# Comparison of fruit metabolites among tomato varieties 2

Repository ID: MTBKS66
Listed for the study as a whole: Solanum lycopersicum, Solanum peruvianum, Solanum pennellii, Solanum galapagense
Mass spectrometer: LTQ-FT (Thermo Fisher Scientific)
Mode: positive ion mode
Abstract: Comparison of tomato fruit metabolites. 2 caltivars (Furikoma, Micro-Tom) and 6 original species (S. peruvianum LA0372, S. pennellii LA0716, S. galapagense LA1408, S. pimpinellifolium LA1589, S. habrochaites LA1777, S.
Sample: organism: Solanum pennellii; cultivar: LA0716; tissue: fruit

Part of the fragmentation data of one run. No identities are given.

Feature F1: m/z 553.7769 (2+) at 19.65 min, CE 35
BEGIN PEAKS
(425.765; 217)
(451.693; 226)
(457.003; 169)
(473.708; 178)
(575.461; 312)
(631.809; 357)
(632.639; 264)
(676.706; 235)
(690.502; 999)
(746.997; 201)
END PEAKS

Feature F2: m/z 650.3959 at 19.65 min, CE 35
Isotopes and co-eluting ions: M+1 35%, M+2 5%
BEGIN PEAKS
(435.199; 42)
(555.268; 43)
(561.358; 101)
(572.268; 331)
(590.387; 999)
(603.179; 118)
(632.179; 984)
END PEAKS

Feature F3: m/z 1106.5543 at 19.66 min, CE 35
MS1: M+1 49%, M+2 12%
BEGIN PEAKS
(441.305; 42)
(1046.361; 201)
(1088.410; 999)
END PEAKS

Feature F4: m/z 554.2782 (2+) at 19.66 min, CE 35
BEGIN PEAKS
(392.287; 262)
(528.116; 233)
(532.576; 315)
(536.429; 273)
(575.961; 253)
(632.297; 273)
(668.529; 239)
(690.858; 999)
(702.000; 259)
(747.196; 396)
END PEAKS

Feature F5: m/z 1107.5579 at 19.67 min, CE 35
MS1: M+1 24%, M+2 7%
BEGIN PEAKS
(441.232; 46)
(1046.406; 104)
(1047.483; 238)
(1088.546; 529)
(1089.489; 999)
END PEAKS

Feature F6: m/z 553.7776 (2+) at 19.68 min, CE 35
BEGIN PEAKS
(451.409; 626)
(457.257; 693)
(471.642; 502)
(508.371; 499)
(533.739; 602)
(547.244; 526)
(632.080; 999)
(681.650; 588)
(690.447; 700)
(701.471; 777)
END PEAKS

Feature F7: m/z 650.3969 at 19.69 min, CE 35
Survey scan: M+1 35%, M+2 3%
BEGIN PEAKS
(561.347; 101)
(572.282; 215)
(590.313; 999)
(603.290; 62)
(632.200; 600)
END PEAKS

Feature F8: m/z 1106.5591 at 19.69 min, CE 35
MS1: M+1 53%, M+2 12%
BEGIN PEAKS
(428.304; 53)
(603.210; 46)
(974.469; 51)
(1046.365; 354)
(1088.409; 999)
END PEAKS

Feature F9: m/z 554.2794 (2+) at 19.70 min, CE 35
BEGIN PEAKS
(357.796; 626)
(364.491; 881)
(378.154; 590)
(393.185; 664)
(461.027; 730)
(466.574; 939)
(495.749; 525)
(542.760; 791)
(547.906; 729)
(690.814; 999)
END PEAKS

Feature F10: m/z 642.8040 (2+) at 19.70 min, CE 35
BEGIN PEAKS
(317.052; 79)
(318.250; 115)
(430.256; 236)
(431.221; 62)
(479.104; 362)
(480.196; 999)
(481.164; 81)
(610.374; 67)
(624.310; 146)
(625.171; 93)
END PEAKS

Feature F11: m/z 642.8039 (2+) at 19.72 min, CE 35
BEGIN PEAKS
(317.134; 63)
(318.051; 162)
(429.206; 98)
(430.229; 320)
(478.979; 428)
(480.097; 999)
(552.270; 65)
(610.154; 153)
(624.529; 110)
(911.509; 105)
END PEAKS

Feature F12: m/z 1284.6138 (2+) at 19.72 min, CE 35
BEGIN PEAKS
(444.291; 196)
(606.386; 502)
(666.511; 108)
(768.380; 245)
(828.263; 140)
(1062.382; 204)
(1122.421; 999)
(1206.483; 159)
(1224.373; 729)
(1266.365; 114)
END PEAKS

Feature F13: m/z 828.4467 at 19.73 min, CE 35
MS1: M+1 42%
BEGIN PEAKS
(606.405; 324)
(666.295; 999)
(768.353; 309)
(810.346; 41)
END PEAKS

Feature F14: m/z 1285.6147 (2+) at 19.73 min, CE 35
BEGIN PEAKS
(444.303; 53)
(504.287; 68)
(606.406; 79)
(666.426; 46)
(1062.392; 246)
(1063.451; 70)
(1122.407; 999)
(1123.391; 197)
(1224.542; 91)
(1225.556; 83)
END PEAKS

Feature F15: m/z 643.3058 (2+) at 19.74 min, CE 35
BEGIN PEAKS
(309.309; 114)
(385.453; 129)
(430.554; 152)
(433.329; 141)
(479.122; 206)
(480.083; 299)
(481.283; 183)
(487.383; 183)
(561.952; 242)
(625.351; 999)
END PEAKS

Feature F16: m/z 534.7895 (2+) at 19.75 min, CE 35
BEGIN PEAKS
(345.154; 523)
(363.217; 526)
(371.984; 314)
(438.389; 330)
(468.942; 442)
(499.163; 383)
(516.980; 311)
(520.186; 864)
(727.351; 365)
(1030.159; 999)
END PEAKS

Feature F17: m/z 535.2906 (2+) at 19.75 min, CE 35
BEGIN PEAKS
(363.735; 999)
(468.699; 371)
(469.903; 418)
(518.389; 480)
(520.077; 784)
(526.610; 809)
(680.052; 533)
(1030.351; 752)
(1032.468; 641)
(1048.540; 411)
END PEAKS

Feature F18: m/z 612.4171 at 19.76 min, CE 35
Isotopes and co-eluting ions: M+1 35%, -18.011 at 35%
BEGIN PEAKS
(399.371; 346)
(400.426; 357)
(449.024; 414)
(450.191; 701)
(451.229; 786)
(535.749; 999)
(544.794; 504)
(567.366; 337)
(580.210; 303)
(594.425; 452)
END PEAKS

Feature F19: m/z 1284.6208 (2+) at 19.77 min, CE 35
BEGIN PEAKS
(444.158; 104)
(504.241; 56)
(588.333; 49)
(606.389; 147)
(768.394; 138)
(1062.498; 301)
(1122.403; 999)
(1152.346; 59)
(1224.521; 529)
END PEAKS

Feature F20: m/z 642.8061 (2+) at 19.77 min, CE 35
BEGIN PEAKS
(230.979; 267)
(430.164; 358)
(479.999; 999)
(537.999; 361)
(596.699; 441)
(604.563; 390)
(614.374; 249)
(624.488; 378)
(717.528; 642)
(911.419; 248)
END PEAKS

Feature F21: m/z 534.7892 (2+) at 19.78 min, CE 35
BEGIN PEAKS
(248.204; 469)
(255.189; 437)
(354.255; 358)
(363.647; 621)
(372.455; 999)
(378.209; 421)
(387.158; 730)
(517.252; 500)
(801.477; 306)
(943.312; 417)
END PEAKS

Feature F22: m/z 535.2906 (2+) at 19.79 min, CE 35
BEGIN PEAKS
(357.930; 171)
(363.357; 536)
(364.310; 303)
(373.293; 272)
(457.373; 228)
(470.055; 256)
(520.229; 616)
(1030.378; 999)
(1031.536; 371)
(1032.556; 170)
END PEAKS

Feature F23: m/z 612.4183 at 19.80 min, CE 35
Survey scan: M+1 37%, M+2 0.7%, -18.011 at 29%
BEGIN PEAKS
(397.716; 311)
(400.331; 498)
(449.266; 338)
(450.298; 408)
(451.388; 732)
(465.270; 469)
(465.947; 234)
(535.899; 999)
(580.178; 396)
(602.847; 550)
END PEAKS

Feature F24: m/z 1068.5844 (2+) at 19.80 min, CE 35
BEGIN PEAKS
(432.418; 42)
(1032.575; 116)
(1050.400; 999)
END PEAKS

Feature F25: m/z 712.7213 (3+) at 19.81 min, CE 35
BEGIN PEAKS
(287.591; 374)
(299.061; 346)
(312.008; 497)
(532.536; 599)
(564.312; 402)
(685.148; 379)
(695.197; 999)
(794.969; 488)
(856.810; 816)
(1073.665; 556)
END PEAKS

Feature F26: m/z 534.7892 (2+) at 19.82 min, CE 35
BEGIN PEAKS
(156.298; 286)
(267.101; 282)
(387.244; 580)
(410.614; 281)
(468.880; 378)
(475.236; 340)
(480.059; 435)
(490.366; 277)
(517.146; 395)
(1030.441; 999)
END PEAKS

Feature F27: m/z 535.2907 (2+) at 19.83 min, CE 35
BEGIN PEAKS
(357.610; 141)
(363.361; 999)
(364.087; 243)
(388.871; 91)
(480.391; 90)
(736.292; 133)
(736.894; 86)
(1030.586; 156)
(1031.646; 91)
(1032.435; 225)
END PEAKS

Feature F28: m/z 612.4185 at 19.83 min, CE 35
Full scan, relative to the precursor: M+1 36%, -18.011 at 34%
BEGIN PEAKS
(398.190; 390)
(432.294; 168)
(450.293; 409)
(451.334; 398)
(465.325; 165)
(532.611; 249)
(536.261; 999)
(544.849; 542)
(580.341; 153)
(603.041; 645)
END PEAKS

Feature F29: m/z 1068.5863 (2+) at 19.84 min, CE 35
BEGIN PEAKS
(1032.364; 159)
(1050.474; 999)
END PEAKS

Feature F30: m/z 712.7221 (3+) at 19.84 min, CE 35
BEGIN PEAKS
(216.261; 999)
(565.830; 870)
(681.994; 531)
(683.424; 621)
(694.453; 659)
(695.288; 551)
(823.875; 475)
(830.062; 816)
(873.742; 793)
(1174.783; 445)
END PEAKS

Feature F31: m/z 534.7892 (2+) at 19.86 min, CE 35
BEGIN PEAKS
(308.255; 437)
(387.510; 902)
(457.235; 414)
(475.004; 390)
(517.234; 999)
(520.200; 689)
(526.099; 796)
(594.500; 408)
(736.403; 423)
(1030.567; 502)
END PEAKS

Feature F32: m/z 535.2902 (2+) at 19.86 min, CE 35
BEGIN PEAKS
(357.913; 225)
(363.367; 353)
(456.375; 233)
(457.413; 240)
(468.813; 602)
(520.837; 208)
(526.285; 850)
(736.608; 500)
(1030.488; 999)
(1032.485; 625)
END PEAKS

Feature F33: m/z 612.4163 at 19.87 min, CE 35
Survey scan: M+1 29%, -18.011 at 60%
BEGIN PEAKS
(432.042; 393)
(438.280; 296)
(447.719; 438)
(450.151; 976)
(451.249; 606)
(532.427; 317)
(536.100; 657)
(545.083; 999)
(580.220; 726)
(594.308; 795)
END PEAKS

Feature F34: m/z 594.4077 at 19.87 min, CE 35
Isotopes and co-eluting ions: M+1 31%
BEGIN PEAKS
(576.368; 999)
END PEAKS

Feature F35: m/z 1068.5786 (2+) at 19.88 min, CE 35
BEGIN PEAKS
(1032.568; 200)
(1050.559; 999)
END PEAKS

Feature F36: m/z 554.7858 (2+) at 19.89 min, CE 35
BEGIN PEAKS
(409.141; 532)
(536.245; 999)
(537.273; 882)
(539.629; 699)
(542.248; 427)
(639.433; 451)
(676.836; 549)
(682.216; 606)
(704.227; 631)
(757.838; 566)
END PEAKS

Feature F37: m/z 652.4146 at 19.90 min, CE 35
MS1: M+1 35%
BEGIN PEAKS
(557.366; 50)
(574.336; 450)
(592.491; 104)
(605.187; 188)
(634.263; 999)
END PEAKS

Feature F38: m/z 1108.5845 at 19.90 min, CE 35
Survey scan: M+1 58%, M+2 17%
BEGIN PEAKS
(1048.488; 109)
(1090.435; 999)
END PEAKS

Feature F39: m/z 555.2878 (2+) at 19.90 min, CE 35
BEGIN PEAKS
(381.191; 132)
(394.311; 999)
(405.036; 121)
(423.086; 99)
(457.541; 99)
(527.559; 200)
(537.344; 177)
(538.263; 319)
(632.261; 129)
(680.391; 146)
END PEAKS

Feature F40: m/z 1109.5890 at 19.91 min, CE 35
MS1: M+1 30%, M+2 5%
BEGIN PEAKS
(1048.499; 113)
(1049.534; 95)
(1090.434; 999)
(1091.453; 861)
END PEAKS

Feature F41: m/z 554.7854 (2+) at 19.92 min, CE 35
BEGIN PEAKS
(361.332; 470)
(392.370; 999)
(473.284; 913)
(481.668; 512)
(536.140; 588)
(576.411; 841)
(585.664; 484)
(634.096; 499)
(691.280; 699)
(759.132; 439)
END PEAKS

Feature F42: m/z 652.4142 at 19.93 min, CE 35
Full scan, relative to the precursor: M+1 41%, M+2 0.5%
BEGIN PEAKS
(557.374; 56)
(574.398; 484)
(592.473; 137)
(605.204; 196)
(634.250; 999)
END PEAKS

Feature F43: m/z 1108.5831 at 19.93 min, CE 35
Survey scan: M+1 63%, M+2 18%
BEGIN PEAKS
(1048.412; 119)
(1090.450; 999)
END PEAKS

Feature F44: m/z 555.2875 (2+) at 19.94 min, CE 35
BEGIN PEAKS
(202.349; 73)
(300.501; 81)
(339.094; 106)
(345.219; 115)
(394.340; 999)
(405.186; 105)
(423.119; 192)
(475.105; 114)
(495.141; 123)
(538.427; 295)
END PEAKS

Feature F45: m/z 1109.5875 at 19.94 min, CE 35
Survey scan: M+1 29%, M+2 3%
BEGIN PEAKS
(1048.452; 129)
(1049.533; 90)
(1090.458; 999)
(1091.464; 771)
END PEAKS

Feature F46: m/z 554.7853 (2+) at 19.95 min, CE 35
BEGIN PEAKS
(362.101; 708)
(375.379; 612)
(392.577; 791)
(423.065; 820)
(432.114; 539)
(474.272; 739)
(491.543; 710)
(534.330; 999)
(536.091; 720)
(821.944; 868)
END PEAKS

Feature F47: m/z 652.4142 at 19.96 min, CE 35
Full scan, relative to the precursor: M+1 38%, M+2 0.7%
BEGIN PEAKS
(557.335; 47)
(574.358; 461)
(592.379; 158)
(605.274; 199)
(634.252; 999)
END PEAKS

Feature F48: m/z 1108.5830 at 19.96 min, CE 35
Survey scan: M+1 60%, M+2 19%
BEGIN PEAKS
(1048.377; 127)
(1090.454; 999)
END PEAKS

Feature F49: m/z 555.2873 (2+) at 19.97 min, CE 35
BEGIN PEAKS
(394.450; 999)
(399.466; 98)
(423.132; 260)
(426.155; 107)
(463.438; 112)
(480.710; 355)
(519.039; 85)
(538.099; 587)
(549.045; 108)
(691.860; 238)
END PEAKS

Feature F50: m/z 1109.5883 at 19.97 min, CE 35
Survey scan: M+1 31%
BEGIN PEAKS
(1048.399; 154)
(1049.521; 135)
(1090.461; 999)
(1091.467; 999)
END PEAKS

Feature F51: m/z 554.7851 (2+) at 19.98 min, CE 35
BEGIN PEAKS
(373.247; 647)
(533.984; 467)
(536.357; 502)
(538.210; 598)
(542.982; 435)
(633.276; 824)
(668.189; 887)
(690.609; 999)
(691.459; 519)
(716.870; 487)
END PEAKS

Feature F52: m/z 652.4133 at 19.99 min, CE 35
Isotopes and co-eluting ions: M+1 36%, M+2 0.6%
BEGIN PEAKS
(557.295; 63)
(574.341; 547)
(590.535; 44)
(591.360; 327)
(592.350; 526)
(605.339; 177)
(633.658; 163)
(634.352; 999)
END PEAKS

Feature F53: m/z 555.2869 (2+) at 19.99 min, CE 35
BEGIN PEAKS
(394.373; 999)
(396.868; 186)
(407.153; 160)
(408.688; 149)
(521.470; 190)
(534.629; 176)
(537.295; 185)
(538.264; 376)
(614.582; 157)
(692.729; 275)
END PEAKS

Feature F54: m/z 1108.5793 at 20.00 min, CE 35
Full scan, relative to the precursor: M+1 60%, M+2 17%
BEGIN PEAKS
(1030.378; 43)
(1047.297; 79)
(1048.496; 311)
(1089.926; 128)
(1090.551; 999)
END PEAKS

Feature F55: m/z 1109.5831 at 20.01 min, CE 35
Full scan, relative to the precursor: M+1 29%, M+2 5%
BEGIN PEAKS
(1048.447; 135)
(1049.461; 360)
(1090.401; 361)
(1091.539; 999)
END PEAKS

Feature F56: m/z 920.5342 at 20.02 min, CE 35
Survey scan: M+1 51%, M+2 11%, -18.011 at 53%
BEGIN PEAKS
(415.326; 47)
(902.430; 999)
END PEAKS

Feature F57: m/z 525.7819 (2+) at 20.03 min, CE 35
BEGIN PEAKS
(280.848; 590)
(290.876; 862)
(360.433; 609)
(445.350; 430)
(507.380; 627)
(509.322; 951)
(517.732; 999)
(573.392; 730)
(599.085; 798)
(891.419; 440)
END PEAKS

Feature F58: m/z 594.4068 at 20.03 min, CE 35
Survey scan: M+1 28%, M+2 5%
BEGIN PEAKS
(576.399; 999)
(577.342; 69)
END PEAKS

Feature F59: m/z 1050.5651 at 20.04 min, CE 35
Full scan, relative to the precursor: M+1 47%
BEGIN PEAKS
(414.313; 96)
(576.390; 62)
(1032.448; 999)
END PEAKS

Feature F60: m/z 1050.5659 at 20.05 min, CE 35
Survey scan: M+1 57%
BEGIN PEAKS
(414.385; 77)
(432.306; 47)
(576.455; 79)
(1032.447; 999)
END PEAKS

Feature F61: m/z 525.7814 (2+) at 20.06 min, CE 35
BEGIN PEAKS
(246.087; 201)
(363.180; 316)
(406.254; 243)
(479.161; 221)
(491.414; 236)
(493.258; 414)
(507.357; 999)
(508.513; 259)
(682.106; 240)
(752.395; 292)
END PEAKS

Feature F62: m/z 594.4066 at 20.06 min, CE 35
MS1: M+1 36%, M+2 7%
BEGIN PEAKS
(576.437; 999)
(577.344; 65)
END PEAKS

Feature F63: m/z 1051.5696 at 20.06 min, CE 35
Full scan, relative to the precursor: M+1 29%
BEGIN PEAKS
(414.368; 41)
(415.353; 45)
(1033.427; 999)
END PEAKS

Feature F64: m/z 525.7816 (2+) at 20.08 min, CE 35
BEGIN PEAKS
(326.409; 384)
(330.326; 415)
(344.262; 475)
(389.180; 414)
(438.425; 321)
(494.259; 468)
(498.243; 333)
(507.319; 999)
(545.840; 602)
(732.223; 344)
END PEAKS

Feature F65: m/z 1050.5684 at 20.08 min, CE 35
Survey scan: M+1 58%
BEGIN PEAKS
(414.377; 90)
(576.329; 57)
(1032.488; 999)
END PEAKS

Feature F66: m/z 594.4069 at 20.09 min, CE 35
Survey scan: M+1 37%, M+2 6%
BEGIN PEAKS
(576.399; 999)
(577.323; 43)
END PEAKS

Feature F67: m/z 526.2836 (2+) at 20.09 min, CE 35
BEGIN PEAKS
(308.133; 287)
(344.262; 999)
(350.358; 304)
(364.154; 492)
(376.371; 329)
(430.966; 434)
(488.690; 483)
(509.049; 463)
(517.794; 840)
(677.550; 245)
END PEAKS

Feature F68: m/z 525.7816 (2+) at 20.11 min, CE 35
BEGIN PEAKS
(332.694; 299)
(344.337; 519)
(364.294; 999)
(409.403; 366)
(429.234; 417)
(454.289; 371)
(463.484; 284)
(498.070; 317)
(731.199; 547)
(885.300; 261)
END PEAKS

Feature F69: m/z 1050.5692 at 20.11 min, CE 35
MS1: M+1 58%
BEGIN PEAKS
(414.468; 96)
(576.425; 63)
(1032.456; 999)
END PEAKS

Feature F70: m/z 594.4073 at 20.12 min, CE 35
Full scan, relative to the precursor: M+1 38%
BEGIN PEAKS
(576.439; 999)
(577.231; 64)
END PEAKS

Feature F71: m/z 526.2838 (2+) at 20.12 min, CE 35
BEGIN PEAKS
(253.104; 256)
(266.327; 399)
(303.109; 466)
(308.382; 492)
(344.263; 810)
(444.947; 367)
(457.238; 276)
(508.291; 500)
(510.342; 462)
(517.920; 999)
END PEAKS

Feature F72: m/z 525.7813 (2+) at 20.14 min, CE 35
BEGIN PEAKS
(326.549; 519)
(344.605; 384)
(346.393; 999)
(353.259; 420)
(364.470; 373)
(455.108; 267)
(489.124; 407)
(499.295; 322)
(508.019; 364)
(659.252; 405)
END PEAKS

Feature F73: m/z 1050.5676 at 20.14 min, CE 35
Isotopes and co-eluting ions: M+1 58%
BEGIN PEAKS
(414.335; 96)
(576.380; 56)
(1032.454; 999)
END PEAKS

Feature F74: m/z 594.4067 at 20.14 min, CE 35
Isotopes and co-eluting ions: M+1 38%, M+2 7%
BEGIN PEAKS
(576.406; 999)
(577.247; 55)
END PEAKS

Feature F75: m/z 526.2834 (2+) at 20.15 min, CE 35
BEGIN PEAKS
(333.383; 239)
(412.815; 550)
(496.808; 458)
(508.240; 999)
(517.915; 604)
(573.795; 557)
(638.028; 796)
(666.240; 280)
(877.410; 330)
(1030.372; 281)
END PEAKS

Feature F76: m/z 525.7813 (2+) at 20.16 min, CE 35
BEGIN PEAKS
(174.197; 455)
(269.277; 313)
(344.473; 596)
(346.291; 451)
(364.227; 526)
(381.530; 999)
(454.132; 815)
(465.110; 376)
(498.187; 823)
(509.123; 321)
END PEAKS

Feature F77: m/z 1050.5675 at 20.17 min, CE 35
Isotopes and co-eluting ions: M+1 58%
BEGIN PEAKS
(414.426; 100)
(432.348; 43)
(576.438; 71)
(1032.488; 999)
END PEAKS

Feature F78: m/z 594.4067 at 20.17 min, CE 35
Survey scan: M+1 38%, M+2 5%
BEGIN PEAKS
(576.423; 999)
(577.322; 56)
END PEAKS

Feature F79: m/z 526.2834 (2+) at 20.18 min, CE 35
BEGIN PEAKS
(364.160; 146)
(378.919; 145)
(452.069; 161)
(456.280; 170)
(470.154; 103)
(480.456; 341)
(507.979; 91)
(517.915; 999)
(875.656; 150)
(1024.632; 82)
END PEAKS

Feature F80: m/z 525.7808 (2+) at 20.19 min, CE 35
BEGIN PEAKS
(182.346; 200)
(361.274; 305)
(439.062; 308)
(451.798; 525)
(452.720; 384)
(456.447; 999)
(465.469; 338)
(473.794; 231)
(517.225; 667)
(842.543; 312)
END PEAKS

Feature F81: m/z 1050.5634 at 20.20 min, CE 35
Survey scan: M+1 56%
BEGIN PEAKS
(414.342; 77)
(432.417; 47)
(576.417; 62)
(1032.440; 999)
END PEAKS

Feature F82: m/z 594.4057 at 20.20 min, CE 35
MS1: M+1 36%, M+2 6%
BEGIN PEAKS
(576.348; 999)
(577.291; 67)
END PEAKS

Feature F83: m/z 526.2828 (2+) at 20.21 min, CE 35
BEGIN PEAKS
(348.557; 216)
(364.189; 452)
(445.611; 373)
(452.765; 204)
(456.583; 999)
(478.293; 602)
(498.338; 261)
(508.290; 964)
(517.797; 377)
(969.596; 196)
END PEAKS

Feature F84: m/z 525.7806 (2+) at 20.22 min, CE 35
BEGIN PEAKS
(245.122; 786)
(281.082; 411)
(343.122; 386)
(344.279; 999)
(500.157; 377)
(506.840; 536)
(507.450; 791)
(508.392; 420)
(516.989; 321)
(645.288; 312)
END PEAKS

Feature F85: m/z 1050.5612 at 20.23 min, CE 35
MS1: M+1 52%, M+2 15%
BEGIN PEAKS
(414.326; 65)
(576.357; 71)
(1032.438; 999)
END PEAKS

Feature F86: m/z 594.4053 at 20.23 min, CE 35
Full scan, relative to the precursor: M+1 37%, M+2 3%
BEGIN PEAKS
(576.437; 999)
(577.326; 70)
END PEAKS

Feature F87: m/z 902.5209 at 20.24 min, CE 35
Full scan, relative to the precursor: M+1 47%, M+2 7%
BEGIN PEAKS
(884.564; 999)
END PEAKS

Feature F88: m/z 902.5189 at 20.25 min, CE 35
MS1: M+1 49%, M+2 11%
BEGIN PEAKS
(884.490; 999)
(885.380; 45)
END PEAKS

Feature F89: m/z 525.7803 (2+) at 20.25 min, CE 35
BEGIN PEAKS
(245.035; 299)
(281.127; 340)
(344.199; 999)
(417.464; 262)
(456.693; 241)
(479.067; 297)
(507.146; 334)
(508.269; 262)
(509.379; 246)
(648.605; 213)
END PEAKS

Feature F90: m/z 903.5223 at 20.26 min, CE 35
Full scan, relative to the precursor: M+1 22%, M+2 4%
BEGIN PEAKS
(885.521; 999)
END PEAKS

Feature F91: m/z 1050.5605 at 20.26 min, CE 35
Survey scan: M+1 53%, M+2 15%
BEGIN PEAKS
(414.454; 90)
(576.462; 58)
(1031.876; 84)
(1032.511; 999)
END PEAKS

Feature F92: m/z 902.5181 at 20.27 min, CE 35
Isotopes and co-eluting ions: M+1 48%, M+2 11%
BEGIN PEAKS
(884.483; 999)
END PEAKS

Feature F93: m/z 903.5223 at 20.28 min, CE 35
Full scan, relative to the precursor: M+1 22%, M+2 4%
BEGIN PEAKS
(885.451; 999)
END PEAKS

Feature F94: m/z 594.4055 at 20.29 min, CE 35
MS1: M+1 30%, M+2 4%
BEGIN PEAKS
(576.384; 999)
(577.244; 72)
END PEAKS

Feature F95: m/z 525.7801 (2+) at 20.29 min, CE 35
BEGIN PEAKS
(245.233; 257)
(344.124; 652)
(416.436; 255)
(460.618; 398)
(480.246; 355)
(481.056; 260)
(507.277; 999)
(508.468; 280)
(576.553; 316)
(707.064; 321)
END PEAKS

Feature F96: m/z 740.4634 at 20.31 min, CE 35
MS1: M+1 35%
BEGIN PEAKS
(721.692; 114)
(722.487; 999)
(723.457; 48)
END PEAKS

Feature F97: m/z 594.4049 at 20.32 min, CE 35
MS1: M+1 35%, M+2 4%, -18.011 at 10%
BEGIN PEAKS
(576.379; 999)
(577.291; 56)
END PEAKS

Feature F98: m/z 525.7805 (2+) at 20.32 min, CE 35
BEGIN PEAKS
(363.113; 179)
(411.275; 254)
(414.486; 216)
(429.435; 175)
(494.146; 146)
(507.221; 708)
(508.274; 155)
(509.582; 163)
(576.545; 999)
(720.969; 146)
END PEAKS

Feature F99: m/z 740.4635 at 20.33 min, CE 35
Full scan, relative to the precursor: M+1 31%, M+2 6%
BEGIN PEAKS
(721.578; 180)
(722.473; 999)
(723.431; 51)
END PEAKS

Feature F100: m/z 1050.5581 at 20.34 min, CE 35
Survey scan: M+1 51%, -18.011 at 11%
BEGIN PEAKS
(414.262; 74)
(576.431; 76)
(1032.428; 999)
END PEAKS
